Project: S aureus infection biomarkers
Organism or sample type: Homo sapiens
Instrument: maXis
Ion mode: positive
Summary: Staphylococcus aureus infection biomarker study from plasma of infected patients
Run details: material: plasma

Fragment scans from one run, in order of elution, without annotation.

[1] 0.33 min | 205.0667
84.0797; I=41 / 85.0888; I=10 / 102.0905; I=100 / 158.1282; I=7

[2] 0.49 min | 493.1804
120.0793; I=100 / 121.0840; I=8 / 149.0580; I=7 / 152.0700; I=19 / 166.0854; I=45 / 167.0880; I=5

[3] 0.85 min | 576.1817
121.0271; I=54 / 122.0301; I=4 / 146.0600; I=14 / 188.0697; I=100 / 189.0716; I=11 / 196.0591; I=55 / 197.0643; I=6 / 205.0954; I=16

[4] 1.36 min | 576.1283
105.0331; I=12 / 174.0241; I=7 / 192.0323; I=11 / 210.0434; I=34 / 218.0119; I=12 / 228.0548; I=35 / 236.0207; I=20 / 254.0331; I=100 / 255.0341; I=10 / 272.0443; I=17 / 309.0929; I=4 / 327.0982; I=20 / 328.1046; I=5 / 345.1110; I=15 / 353.0789; I=5 / 397.0681; I=27 / 415.0789; I=25 / 416.0842; I=7

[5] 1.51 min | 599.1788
152.0304; I=7 / 204.0085; I=4 / 206.0238; I=13 / 247.0511; I=8 / 248.0343; I=4 / 287.1017; I=4 / 293.0552; I=7 / 335.0667; I=100 / 336.0673; I=17 / 337.0665; I=5

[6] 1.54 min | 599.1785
152.0290; I=6 / 206.0221; I=12 / 247.0498; I=6 / 248.0343; I=6 / 293.0564; I=8 / 335.0654; I=100 / 336.0666; I=18 / 337.0640; I=5

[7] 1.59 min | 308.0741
84.0434; I=7 / 97.9911; I=20 / 130.0488; I=12 / 140.0159; I=20 / 147.0786; I=7 / 166.0282; I=15 / 221.9892; I=25 / 222.9890; I=7 / 239.9971; I=13 / 241.0858; I=13 / 242.0829; I=7 / 258.0078; I=100 / 259.0121; I=10 / 259.0732; I=7 / 260.0015; I=8 / 265.0924; I=18 / 276.0174; I=8 / 277.0856; I=7

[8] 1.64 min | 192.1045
83.0499; I=6 / 91.0530; I=100 / 96.0110; I=6 / 97.9930; I=9 / 107.0496; I=12 / 124.0034; I=9 / 125.0132; I=6 / 127.9960; I=9 / 135.0450; I=18 / 140.0024; I=14 / 142.0162; I=28 / 152.0146; I=8 / 158.0124; I=23 / 160.0266; I=42 / 162.0564; I=8 / 177.0257; I=7 / 178.0395; I=16 / 185.0226; I=15

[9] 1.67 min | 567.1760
160.0287; I=6 / 173.0650; I=4 / 199.0729; I=4 / 210.0456; I=8 / 259.0768; I=33 / 260.0753; I=20 / 277.0846; I=100 / 278.0739; I=12 / 278.0886; I=14 / 287.0994; I=6 / 295.0915; I=7 / 303.0649; I=10 / 323.0306; I=4 / 339.0840; I=6 / 344.0566; I=4 / 344.1266; I=6 / 345.1287; I=5

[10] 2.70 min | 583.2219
136.0611; I=6 / 255.0477; I=12 / 349.1833; I=8 / 407.1881; I=100 / 408.1899; I=22 / 558.0137; I=9

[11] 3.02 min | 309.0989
121.0414; I=17 / 127.0349; I=28 / 128.0323; I=9 / 129.0378; I=7 / 139.0350; I=27 / 140.0411; I=11 / 141.0212; I=9 / 141.0519; I=51 / 151.0349; I=16 / 152.0397; I=12 / 169.0463; I=65 / 170.0495; I=9 / 200.0616; I=15 / 220.0662; I=92 / 221.0733; I=13 / 238.0778; I=100 / 239.0806; I=9 / 307.1089; I=8

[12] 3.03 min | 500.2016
324.1701; I=100 / 325.1747; I=16 / 500.2016; I=20

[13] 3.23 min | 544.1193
122.0585; I=8 / 140.0690; I=4 / 152.0693; I=44 / 184.0419; I=34 / 185.0475; I=7 / 335.1081; I=5 / 368.0865; I=100 / 369.0882; I=20 / 370.0833; I=6

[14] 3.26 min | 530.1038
103.0383; I=7 / 110.0592; I=10 / 126.0539; I=7 / 138.0535; I=35 / 139.0570; I=4 / 156.0643; I=4 / 170.0253; I=29 / 185.0509; I=10 / 321.0899; I=5 / 354.0701; I=100 / 355.0724; I=16

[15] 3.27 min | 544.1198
122.0594; I=13 / 133.0887; I=6 / 140.0714; I=11 / 152.0689; I=24 / 177.1090; I=9 / 183.1306; I=10 / 184.0431; I=31 / 185.0480; I=17 / 222.1214; I=6 / 256.0799; I=5 / 335.1061; I=8 / 366.0749; I=17 / 367.0775; I=8 / 368.0192; I=7 / 368.0871; I=100 / 369.0931; I=22 / 371.1037; I=6 / 544.1183; I=9

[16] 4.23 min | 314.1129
85.0256; I=5 / 107.0588; I=33 / 108.0433; I=16 / 123.1126; I=5 / 126.0526; I=13 / 135.0542; I=5 / 144.1027; I=9 / 148.0826; I=5 / 153.0625; I=8 / 163.0521; I=18 / 164.0508; I=13 / 179.0683; I=6 / 181.0596; I=100 / 182.0607; I=5 / 182.0917; I=6 / 206.9908; I=5 / 259.0164; I=5 / 312.2053; I=7

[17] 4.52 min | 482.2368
86.0956; I=5 / 151.0746; I=43 / 152.0774; I=5 / 191.1049; I=10 / 217.0848; I=9 / 247.0946; I=6 / 306.2058; I=100 / 307.2098; I=22

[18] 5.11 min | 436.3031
153.0682; I=7 / 178.0761; I=12 / 180.0794; I=40 / 181.0808; I=4 / 190.0635; I=33 / 191.0702; I=10 / 192.0660; I=8 / 203.0554; I=6 / 205.0760; I=5 / 206.0813; I=20 / 207.0901; I=100 / 208.0946; I=14 / 235.0972; I=19

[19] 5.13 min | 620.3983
125.9909; I=5 / 269.9367; I=5 / 289.9457; I=7 / 290.9285; I=5 / 331.9536; I=11 / 351.9569; I=7 / 353.9532; I=5 / 393.9704; I=20 / 413.9741; I=14 / 415.9708; I=15 / 444.3647; I=5 / 455.9852; I=22 / 457.9835; I=7 / 475.9920; I=19 / 477.9903; I=32 / 540.0059; I=100 / 541.0084; I=10 / 558.0173; I=33

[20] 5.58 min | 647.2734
189.1026; I=5 / 190.0817; I=10 / 205.0971; I=6 / 255.1113; I=12 / 271.0993; I=8 / 271.1410; I=5 / 273.1342; I=5 / 286.1323; I=6 / 287.1335; I=5 / 299.1390; I=100 / 300.1434; I=22 / 301.1209; I=8 / 327.1358; I=11 / 329.1482; I=7 / 331.1218; I=5 / 441.1721; I=11 / 443.1804; I=8 / 647.2652; I=19

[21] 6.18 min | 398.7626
86.0940; I=4 / 163.0148; I=16 / 184.0693; I=14 / 216.9798; I=8 / 313.2056; I=8 / 314.2045; I=5 / 319.1924; I=24 / 320.1927; I=8 / 331.2083; I=7 / 337.1642; I=8 / 337.2030; I=100 / 338.2094; I=14 / 339.2163; I=7 / 355.2122; I=9

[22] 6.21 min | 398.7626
86.0955; I=6 / 98.9819; I=4 / 124.9985; I=4 / 133.9699; I=7 / 163.0155; I=20 / 184.0715; I=17 / 216.9751; I=8 / 295.1993; I=5 / 313.2060; I=7 / 319.1917; I=43 / 320.1932; I=7 / 331.2182; I=13 / 333.2074; I=4 / 337.2056; I=100 / 338.2064; I=19 / 355.2176; I=13

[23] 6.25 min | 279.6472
104.1087; I=42 / 112.9922; I=12 / 124.9990; I=45 / 131.0030; I=11 / 136.9304; I=20 / 154.9394; I=20 / 162.9465; I=19 / 172.9526; I=18 / 180.9574; I=14 / 181.0257; I=15 / 184.0722; I=100 / 185.0766; I=11 / 190.9627; I=70 / 198.9690; I=28 / 210.9685; I=13 / 216.9788; I=41 / 228.9745; I=12 / 240.0991; I=28

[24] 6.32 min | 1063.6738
104.1061; I=18 / 184.0729; I=41 / 502.3307; I=5 / 520.3405; I=100 / 521.3444; I=26 / 522.3472; I=4 / 526.3299; I=4 / 542.3229; I=5 / 544.3409; I=97 / 545.3442; I=27 / 546.3472; I=5 / 1063.6758; I=28

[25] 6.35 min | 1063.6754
104.1062; I=21 / 184.0730; I=48 / 502.3300; I=6 / 520.3405; I=100 / 521.3441; I=27 / 522.3463; I=4 / 526.3304; I=5 / 542.3233; I=6 / 544.3408; I=93 / 545.3441; I=27 / 546.3474; I=5 / 1063.6771; I=20

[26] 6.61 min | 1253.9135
104.1071; I=6 / 184.0742; I=100 / 185.0789; I=5 / 496.3425; I=40 / 497.3460; I=11 / 758.5740; I=29 / 759.5788; I=14 / 760.5877; I=4 / 1253.9120; I=7

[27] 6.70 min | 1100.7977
104.1057; I=10 / 146.9828; I=26 / 184.0730; I=11 / 485.2685; I=7 / 544.3342; I=10 / 575.5089; I=9 / 597.4867; I=27 / 598.4951; I=7 / 721.4863; I=35 / 722.4846; I=19 / 723.4998; I=6 / 780.5591; I=100 / 781.5651; I=39 / 782.5709; I=18

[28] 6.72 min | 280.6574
104.1067; I=46 / 112.9918; I=18 / 125.0009; I=30 / 131.0018; I=11 / 136.9328; I=18 / 149.0123; I=18 / 154.9432; I=11 / 162.9468; I=17 / 163.0161; I=9 / 172.9544; I=13 / 180.9583; I=14 / 184.0749; I=100 / 190.9638; I=39 / 192.9572; I=7 / 198.9691; I=19 / 210.9684; I=9 / 216.9798; I=47 / 228.9798; I=23

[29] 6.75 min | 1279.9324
104.1072; I=6 / 184.0746; I=100 / 185.0777; I=6 / 522.3621; I=43 / 523.3652; I=13 / 758.5787; I=34 / 759.5836; I=17 / 760.5928; I=6 / 1279.9388; I=10

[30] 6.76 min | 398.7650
86.0957; I=6 / 124.9988; I=12 / 163.0156; I=21 / 181.0292; I=4 / 184.0750; I=10 / 262.2487; I=5 / 313.2104; I=4 / 319.1950; I=22 / 331.2202; I=10 / 337.2070; I=100 / 338.2093; I=14 / 339.2198; I=11 / 355.2203; I=5 / 360.2261; I=4

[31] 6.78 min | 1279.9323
104.1072; I=7 / 184.0741; I=100 / 185.0776; I=5 / 522.3599; I=33 / 523.3617; I=8 / 758.5754; I=24 / 759.5818; I=11 / 760.5845; I=5 / 780.5599; I=5 / 1279.9374; I=6

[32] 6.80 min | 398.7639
86.0975; I=5 / 124.9994; I=7 / 163.0160; I=23 / 166.0620; I=4 / 181.0270; I=4 / 184.0757; I=25 / 198.9731; I=6 / 216.9805; I=7 / 283.2603; I=4 / 313.2057; I=13 / 319.1965; I=41 / 320.1991; I=8 / 331.2165; I=13 / 337.2069; I=100 / 338.2070; I=17 / 339.2141; I=7 / 355.2188; I=11 / 360.2252; I=5

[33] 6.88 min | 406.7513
124.9980; I=13 / 152.9904; I=9 / 157.0133; I=8 / 163.0136; I=29 / 184.0733; I=100 / 185.0051; I=12 / 185.0761; I=10 / 189.0093; I=9 / 199.0041; I=8 / 201.0002; I=7 / 243.0711; I=8 / 253.0665; I=7 / 262.2553; I=7 / 264.2729; I=23 / 333.1562; I=6 / 334.1695; I=17 / 335.1650; I=23 / 336.1742; I=10

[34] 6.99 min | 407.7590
86.0961; I=21 / 124.9960; I=30 / 130.9993; I=8 / 144.9936; I=7 / 157.0153; I=7 / 163.0154; I=32 / 170.9943; I=7 / 184.0720; I=100 / 185.0736; I=13 / 189.0016; I=13 / 190.9987; I=9 / 258.0007; I=8 / 262.2494; I=11 / 264.2676; I=27 / 265.2761; I=12 / 333.1501; I=12 / 334.1657; I=11 / 335.1653; I=21

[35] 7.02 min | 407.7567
105.0730; I=6 / 124.9987; I=25 / 163.0136; I=13 / 174.9876; I=5 / 184.0729; I=100 / 185.0805; I=9 / 189.0076; I=16 / 191.0040; I=10 / 203.0231; I=8 / 219.0120; I=6 / 241.0567; I=6 / 262.2515; I=8 / 264.2699; I=15 / 265.2772; I=7 / 333.1558; I=16 / 334.1665; I=8 / 335.1599; I=9 / 336.1713; I=6

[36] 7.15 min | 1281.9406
184.0730; I=100 / 524.3727; I=19 / 525.3810; I=4 / 758.5714; I=19 / 759.5737; I=8 / 760.5894; I=4 / 1281.9390; I=5

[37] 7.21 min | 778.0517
86.0943; I=6 / 95.0870; I=6 / 146.9816; I=100 / 184.0731; I=38 / 465.2346; I=4 / 478.3342; I=13 / 502.3313; I=16 / 503.3438; I=4 / 575.5084; I=42 / 576.5101; I=10 / 597.4874; I=76 / 598.4943; I=19 / 721.4827; I=51 / 722.4830; I=15

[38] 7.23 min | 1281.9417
104.1064; I=6 / 184.0732; I=100 / 185.0767; I=6 / 524.3730; I=50 / 525.3774; I=13 / 758.5737; I=41 / 759.5774; I=19 / 760.5836; I=8 / 1281.9429; I=15

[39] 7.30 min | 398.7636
86.0956; I=8 / 124.9995; I=13 / 137.0014; I=6 / 163.0154; I=26 / 181.0257; I=5 / 184.0728; I=23 / 198.9667; I=4 / 216.9806; I=9 / 262.2560; I=5 / 313.2024; I=11 / 319.1917; I=28 / 331.2179; I=22 / 332.2259; I=4 / 337.1534; I=5 / 337.2065; I=100 / 338.2060; I=23 / 339.2186; I=9 / 355.2154; I=8

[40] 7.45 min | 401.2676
86.0970; I=6 / 124.9948; I=8 / 163.0164; I=28 / 181.0235; I=6 / 184.0741; I=15 / 216.9761; I=9 / 313.2060; I=10 / 319.1991; I=36 / 320.2046; I=9 / 321.2153; I=6 / 331.2151; I=15 / 337.2041; I=100 / 338.2093; I=51 / 339.2220; I=32 / 340.2260; I=6 / 355.2183; I=9 / 360.2257; I=6 / 399.3060; I=14

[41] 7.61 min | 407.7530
86.0960; I=10 / 125.0003; I=16 / 131.0019; I=9 / 163.0158; I=21 / 169.0162; I=7 / 171.0329; I=8 / 174.9880; I=12 / 176.9879; I=6 / 181.0234; I=7 / 184.0733; I=100 / 185.0124; I=12 / 189.0057; I=21 / 240.0981; I=7 / 264.2687; I=20 / 265.2705; I=9 / 333.1491; I=7 / 334.1753; I=9 / 335.1670; I=11

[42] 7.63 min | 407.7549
86.0970; I=17 / 124.9979; I=26 / 154.9990; I=7 / 157.0183; I=10 / 163.0154; I=40 / 170.9954; I=13 / 174.9883; I=21 / 181.0274; I=8 / 184.0735; I=100 / 185.0094; I=8 / 189.0062; I=15 / 191.0014; I=8 / 262.2533; I=8 / 264.2683; I=24 / 265.2757; I=7 / 334.1674; I=15 / 335.1716; I=11 / 336.1732; I=10

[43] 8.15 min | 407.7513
124.9988; I=37 / 140.9878; I=11 / 143.0004; I=8 / 159.0122; I=7 / 163.0159; I=19 / 166.9989; I=7 / 170.9939; I=9 / 174.9909; I=14 / 181.0282; I=14 / 184.0731; I=100 / 184.9884; I=8 / 189.0064; I=17 / 191.0028; I=10 / 199.0264; I=8 / 200.9994; I=7 / 264.2701; I=35 / 265.2784; I=10 / 334.1672; I=7

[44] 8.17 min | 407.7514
86.0946; I=6 / 102.0884; I=8 / 124.9984; I=20 / 134.9921; I=7 / 140.9805; I=11 / 153.0215; I=8 / 154.9999; I=9 / 163.0151; I=23 / 167.0358; I=9 / 170.9936; I=10 / 174.9885; I=14 / 184.0728; I=100 / 185.0107; I=8 / 186.9865; I=6 / 189.0073; I=16 / 191.0051; I=10 / 264.2672; I=37 / 336.1842; I=6

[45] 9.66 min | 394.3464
48.0070; I=4 / 96.0250; I=6 / 106.0634; I=4 / 125.0030; I=15 / 134.0947; I=20 / 149.0245; I=12 / 184.0730; I=86 / 185.0775; I=8 / 197.1958; I=5 / 236.2365; I=7 / 262.2504; I=25 / 264.2642; I=6 / 392.2007; I=6 / 394.3451; I=100

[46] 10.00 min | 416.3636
122.0709; I=5 / 150.0657; I=21 / 151.0751; I=100 / 152.0786; I=13 / 177.0896; I=8 / 191.1068; I=35 / 192.1101; I=5 / 205.1203; I=5 / 416.3667; I=14

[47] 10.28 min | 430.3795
107.0846; I=6 / 137.0919; I=9 / 144.0973; I=6 / 163.1121; I=6 / 164.0806; I=18 / 165.0584; I=7 / 165.0920; I=100 / 166.0956; I=18 / 175.1114; I=7 / 205.1232; I=16 / 234.1616; I=5

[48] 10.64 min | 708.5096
439.2013; I=18 / 495.2153; I=8 / 495.2657; I=81 / 496.2655; I=28 / 497.2746; I=5 / 551.3297; I=100 / 552.3328; I=32 / 553.3328; I=9 / 607.3900; I=72 / 608.3969; I=18 / 609.3914; I=8 / 663.4489; I=36 / 664.4540; I=14 / 665.4545; I=6

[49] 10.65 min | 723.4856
439.2038; I=15 / 495.2642; I=60 / 496.2693; I=21 / 551.3290; I=62 / 552.3324; I=22 / 553.3392; I=4 / 607.3893; I=41 / 608.3953; I=18 / 609.4016; I=4 / 663.4540; I=24 / 664.4581; I=11 / 685.4352; I=100 / 686.3721; I=5 / 686.4401; I=25

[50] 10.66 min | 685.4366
685.1835; I=1 / 685.2236; I=1 / 685.4371; I=100

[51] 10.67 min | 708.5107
439.2035; I=21 / 440.2003; I=4 / 495.1772; I=6 / 495.2683; I=100 / 496.2673; I=36 / 497.2623; I=6 / 551.2245; I=7 / 551.3297; I=88 / 552.3316; I=37 / 553.3320; I=4 / 607.3906; I=68 / 608.3923; I=26 / 609.3884; I=7 / 663.4474; I=50 / 664.4503; I=17

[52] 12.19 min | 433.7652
86.0951; I=7 / 124.9990; I=15 / 130.9999; I=6 / 140.9842; I=8 / 157.0147; I=7 / 163.0152; I=26 / 167.0002; I=6 / 169.0133; I=5 / 177.0220; I=5 / 181.0250; I=8 / 183.0294; I=5 / 184.0722; I=100 / 185.0098; I=7 / 187.0039; I=6 / 189.0067; I=10 / 256.0074; I=8 / 262.2512; I=6 / 264.2657; I=8

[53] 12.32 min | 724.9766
582.0148; I=15 / 602.0184; I=5 / 637.9495; I=6 / 681.9636; I=12 / 683.9554; I=20 / 684.9556; I=5 / 685.9469; I=8 / 701.9606; I=100 / 702.9662; I=10 / 703.9608; I=31 / 711.9592; I=13 / 713.9557; I=8 / 724.9770; I=6

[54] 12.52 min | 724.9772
562.0189; I=5 / 582.0259; I=9 / 602.0222; I=7 / 637.9524; I=4 / 639.9500; I=4 / 663.9435; I=4 / 681.9521; I=17 / 683.9497; I=23 / 685.9492; I=8 / 701.8585; I=4 / 701.9625; I=100 / 702.9654; I=18 / 703.9595; I=40 / 704.9675; I=7 / 711.9594; I=19 / 713.9508; I=9 / 724.9782; I=4

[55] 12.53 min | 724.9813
121.9663; I=6 / 582.0262; I=13 / 602.0319; I=12 / 622.0331; I=4 / 637.9573; I=5 / 663.9420; I=5 / 681.9588; I=19 / 682.9553; I=4 / 683.9570; I=27 / 685.9463; I=9 / 701.8524; I=6 / 701.9639; I=100 / 702.9662; I=18 / 703.9585; I=33 / 704.9617; I=9 / 711.9654; I=18 / 713.9564; I=10 / 724.9781; I=11
